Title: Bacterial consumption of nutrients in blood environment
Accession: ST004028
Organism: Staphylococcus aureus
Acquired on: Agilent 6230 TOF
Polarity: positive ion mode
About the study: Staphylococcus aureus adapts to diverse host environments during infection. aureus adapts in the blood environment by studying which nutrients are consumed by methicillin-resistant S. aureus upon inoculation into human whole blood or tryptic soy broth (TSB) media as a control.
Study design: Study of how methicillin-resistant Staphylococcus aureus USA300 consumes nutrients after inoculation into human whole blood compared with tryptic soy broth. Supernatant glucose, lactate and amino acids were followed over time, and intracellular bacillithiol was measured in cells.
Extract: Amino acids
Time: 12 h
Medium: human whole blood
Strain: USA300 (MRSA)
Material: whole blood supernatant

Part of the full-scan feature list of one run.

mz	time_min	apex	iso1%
203.098	15.14	7.4e3	-
293.146	15.16	1.9e4	-
203.059	15.16	1.4e4	-
279.144	15.17	1.2e4	-
200.029	15.17	9.5e3	-
246.124	15.17	9.2e3	-
309.144	15.19	9.4e3	-
323.171	15.19	6.7e3	-
228.099	15.20	2.1e4	-
159.003	15.20	1.0e4	-
254.112	15.20	7.3e3	-
230.174	15.20	6.4e3	-
213.146	15.22	1.0e4	-
277.143	15.24	9.6e3	-
178.125	15.25	3.0e4	-
285.104	15.25	1.1e4	-
323.177	15.25	8.0e3	-
297.152	15.25	7.3e3	-
270.111	15.27	1.2e4	-
351.184	15.27	8.5e3	-
266.162	15.27	7.6e3	-
200.025	15.29	9.5e3	-
216.079	15.29	7.7e3	-
135.014	15.29	7.4e3	-
215.120	15.30	2.0e4	-
453.214	15.30	7.4e3	-
182.104	15.32	2.1e4	-
279.148	15.34	1.3e4	-
351.178	15.34	6.6e3	-
383.152	15.35	2.3e4	24
232.108	15.35	8.8e3	-
303.097	15.35	8.3e3	-
273.092	15.37	7.8e3	-
249.185	15.39	1.5e4	-
263.167	15.39	9.1e3	-
339.185	15.39	6.7e3	-
171.089	15.40	1.3e4	-
158.968	15.40	9.2e3	-
254.107	15.42	7.5e3	-
335.189	15.42	6.9e3	-
295.206	15.44	1.8e4	-
264.195	15.44	6.5e3	-
251.122	15.45	1.7e4	-
327.134	15.45	7.3e3	-
135.013	15.45	6.9e3	-
182.107	15.47	2.1e4	-
280.169	15.47	7.5e3	-
132.098	15.50	1.6e4	-
307.133	15.50	8.9e3	-
172.089	15.50	8.0e3	-
76.036	15.52	1.4e4	-
327.140	15.54	6.5e3	-
235.081	15.55	1.2e4	-
222.111	15.55	9.9e3	-
170.077	15.55	9.7e3	-
199.132	15.55	7.0e3	-
142.080	15.59	8.1e3	-
224.110	15.59	6.4e3	-
171.084	15.60	1.2e4	-
170.075	15.60	1.1e4	-
182.990	15.60	1.0e4	-
254.102	15.60	6.9e3	-
362.983	15.62	7.3e3	-
249.098	15.64	1.2e4	-
293.042	15.65	7.0e3	-
215.110	15.67	1.7e4	-
56.974	15.67	1.1e4	-
262.091	15.67	1.1e4	-
62.490	15.67	7.7e3	-
315.030	15.69	1.1e4	-
179.541	15.69	9.7e3	-
272.966	15.69	8.1e3	-
251.113	15.70	1.2e4	-
232.103	15.70	1.2e4	-
250.103	15.70	8.1e3	-
147.004	15.70	8.0e3	-
69.983	15.70	6.3e3	-
271.100	15.72	1.6e4	-
293.172	15.72	1.3e4	-
313.995	15.72	1.2e4	-
276.996	15.72	7.0e3	-
208.052	15.74	3.5e4	-
216.076	15.74	8.7e3	-
154.074	15.74	6.3e3	-
127.069	15.75	3.0e4	-
228.098	15.75	2.7e4	-
205.055	15.75	1.6e4	-
233.074	15.75	1.6e4	-
112.553	15.75	1.3e4	-
175.030	15.75	1.2e4	-
237.104	15.77	1.7e4	-
378.951	15.77	1.5e4	-
272.088	15.77	1.0e4	-
222.101	15.77	1.0e4	-
172.084	15.77	9.0e3	-
189.058	15.77	8.4e3	-
362.979	15.77	8.2e3	-
219.059	15.77	7.9e3	-
389.035	15.77	7.2e3	-
333.029	15.77	6.7e3	-
